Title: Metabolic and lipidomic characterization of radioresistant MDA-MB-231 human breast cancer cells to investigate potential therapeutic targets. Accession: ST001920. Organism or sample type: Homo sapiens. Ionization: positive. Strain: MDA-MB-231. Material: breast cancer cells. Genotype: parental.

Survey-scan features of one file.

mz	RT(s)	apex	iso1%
1039.3	92	2.0e4	-
719.5	92	1.8e4	-
1156.9	92	1.7e4	-
815.7	92	2.4e4	-
706.6	92	2.2e4	-
686.1	92	2.0e4	-
684.0	92	1.7e4	-
688.0	92	1.7e4	-
1042.1	92	1.6e4	64
576.4	92	2.9e4	-
1037.4	92	2.4e4	-
774.6	92	2.3e4	-
707.6	92	2.0e4	-
986.6	92	1.9e4	-
614.8	92	1.8e4	-
565.1	92	1.7e4	-
767.5	92	1.7e4	-
744.5	92	2.2e4	-
814.2	92	1.7e4	-
1169.3	92	2.4e4	-
834.0	92	2.4e4	-
775.4	92	1.9e4	-
694.1	92	1.9e4	-
808.4	92	2.5e4	-
825.0	92	2.0e4	-
1039.5	92	1.9e4	91
1020.1	92	1.7e4	-
719.4	92	1.7e4	-
768.4	92	2.8e4	-
577.6	92	2.6e4	-
810.8	92	2.3e4	-
747.6	92	2.2e4	-
813.6	92	2.0e4	-
748.3	92	1.9e4	-
1026.4	92	1.8e4	-
817.0	92	3.0e4	-
735.6	92	2.1e4	-
617.1	92	1.8e4	-
1046.2	92	1.7e4	-
895.9	93	3.2e4	-
790.4	93	3.2e4	-
1168.5	93	2.5e4	-
610.5	93	2.4e4	-
611.1	93	2.4e4	-
831.6	93	2.2e4	-
809.8	93	2.1e4	-
832.4	93	2.1e4	-
1042.6	93	1.9e4	-
813.0	93	1.9e4	-
687.0	93	1.8e4	71
1038.2	93	1.7e4	-
836.9	93	1.7e4	-
1061.7	93	1.7e4	-
816.6	93	2.8e4	-
734.7	93	2.7e4	-
832.2	93	2.3e4	-
684.0	93	2.2e4	-
986.6	93	2.0e4	67
596.4	93	1.7e4	-
818.1	93	3.0e4	-
537.3	93	2.9e4	-
1035.5	93	2.8e4	-
815.2	93	2.5e4	-
1062.6	93	1.7e4	-
1037.3	93	1.7e4	-
617.0	93	1.7e4	-
746.7	93	2.9e4	40
703.5	93	2.3e4	-
897.3	93	1.9e4	-
612.4	93	1.8e4	-
575.9	93	1.8e4	-
796.1	93	1.8e4	-
822.2	93	1.8e4	-
596.8	93	1.8e4	-
632.9	93	1.7e4	-
585.1	93	3.2e4	-
808.5	93	3.1e4	-
832.9	93	2.8e4	-
810.5	93	2.5e4	-
796.8	93	2.5e4	-
1035.0	93	2.9e4	-
1019.3	93	2.1e4	-
1039.7	93	1.7e4	92
772.6	93	1.7e4	-
563.9	94	2.1e4	-
797.7	94	2.3e4	-
833.3	94	2.1e4	-
721.2	94	2.0e4	-
687.2	94	1.9e4	-
943.8	94	1.8e4	-
579.9	94	1.7e4	-
809.1	94	1.7e4	-
800.2	94	2.6e4	-
792.3	94	2.1e4	-
821.0	94	2.1e4	-
834.3	94	2.0e4	-
669.1	94	1.8e4	-
763.1	94	1.8e4	-
534.9	94	1.7e4	-
817.0	94	2.7e4	-
